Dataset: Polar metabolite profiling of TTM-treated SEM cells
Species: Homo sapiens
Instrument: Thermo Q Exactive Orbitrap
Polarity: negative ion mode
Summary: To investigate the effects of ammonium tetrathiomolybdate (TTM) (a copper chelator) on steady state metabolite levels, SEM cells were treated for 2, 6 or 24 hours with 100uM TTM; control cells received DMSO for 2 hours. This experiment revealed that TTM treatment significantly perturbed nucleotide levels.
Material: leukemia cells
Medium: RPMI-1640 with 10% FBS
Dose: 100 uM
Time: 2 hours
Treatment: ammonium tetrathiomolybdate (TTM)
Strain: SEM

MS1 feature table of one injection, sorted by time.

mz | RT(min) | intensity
237.124 | 9.28 | 4.7e5
408.083 | 9.28 | 4.0e5
378.074 | 9.28 | 2.7e5
238.035 | 9.28 | 2.7e5
157.050 | 9.28 | 2.5e5
185.009 | 9.30 | 2.7e6
168.030 | 9.30 | 2.0e6
214.035 | 9.30 | 1.0e6
172.958 | 9.30 | 7.8e5
255.051 | 9.30 | 7.2e5
407.063 | 9.30 | 6.6e5
180.030 | 9.32 | 7.1e5
302.088 | 9.32 | 2.3e5
163.073 | 9.34 | 3.3e5
130.998 | 9.34 | 2.6e5
210.040 | 9.36 | 6.8e5
222.004 | 9.36 | 5.0e5
348.056 | 9.36 | 4.5e5
171.066 | 9.38 | 2.3e5
411.104 | 9.42 | 1.1e6
190.072 | 9.42 | 6.9e5
352.096 | 9.42 | 5.7e5
101.061 | 9.42 | 4.2e5
223.024 | 9.42 | 3.9e5
288.083 | 9.44 | 1.2e6
393.103 | 9.44 | 1.0e6
381.067 | 9.44 | 7.3e5
341.051 | 9.44 | 6.1e5
296.098 | 9.44 | 5.9e5
185.986 | 9.44 | 5.5e5
325.020 | 9.44 | 3.7e5
229.976 | 9.46 | 3.0e6
363.056 | 9.46 | 2.1e6
337.077 | 9.46 | 1.7e6
257.030 | 9.46 | 1.5e6
291.072 | 9.46 | 1.3e6
391.088 | 9.46 | 1.3e6
359.062 | 9.46 | 1.1e6
219.014 | 9.46 | 1.0e6
448.077 | 9.46 | 9.2e5
409.079 | 9.46 | 7.3e5
327.035 | 9.46 | 6.2e5
96.977 | 9.46 | 5.7e5
330.083 | 9.46 | 5.7e5
479.084 | 9.46 | 5.3e5
437.093 | 9.46 | 5.0e5
362.072 | 9.46 | 4.8e5
312.072 | 9.46 | 4.8e5
333.083 | 9.46 | 4.8e5
372.074 | 9.46 | 4.7e5
243.061 | 9.46 | 4.7e5
297.025 | 9.46 | 4.7e5
370.078 | 9.46 | 4.6e5
178.014 | 9.46 | 4.5e5
368.062 | 9.46 | 4.3e5
373.078 | 9.46 | 4.3e5
423.114 | 9.46 | 4.2e5
280.067 | 9.46 | 4.0e5
208.025 | 9.46 | 4.0e5
310.057 | 9.46 | 3.9e5
355.067 | 9.46 | 3.9e5
521.094 | 9.46 | 3.6e5
354.104 | 9.46 | 3.0e5
252.036 | 9.46 | 2.7e5
211.024 | 9.47 | 3.5e6
449.074 | 9.47 | 3.0e6
381.104 | 9.47 | 2.9e6
317.051 | 9.47 | 2.8e6
259.045 | 9.47 | 2.2e6
321.046 | 9.47 | 2.2e6
356.062 | 9.47 | 2.0e6
299.040 | 9.47 | 1.9e6
205.035 | 9.47 | 1.8e6
271.045 | 9.47 | 1.7e6
124.004 | 9.47 | 1.7e6
273.061 | 9.47 | 1.6e6
361.077 | 9.47 | 1.5e6
232.046 | 9.47 | 1.4e6
234.025 | 9.47 | 1.2e6
153.019 | 9.47 | 1.2e6
249.061 | 9.47 | 1.1e6
375.057 | 9.47 | 1.1e6
301.056 | 9.47 | 1.1e6
254.066 | 9.47 | 1.0e6
405.067 | 9.47 | 9.2e5
322.077 | 9.47 | 8.4e5
444.078 | 9.47 | 8.3e5
389.072 | 9.47 | 7.9e5
419.083 | 9.47 | 7.5e5
387.057 | 9.47 | 7.3e5
139.003 | 9.47 | 6.9e5
246.033 | 9.47 | 6.7e5
417.067 | 9.47 | 6.3e5
421.098 | 9.47 | 6.2e5
224.020 | 9.47 | 5.7e5
344.062 | 9.47 | 5.7e5
371.062 | 9.47 | 5.6e5
420.096 | 9.47 | 5.5e5
358.077 | 9.47 | 5.4e5
435.077 | 9.47 | 5.4e5
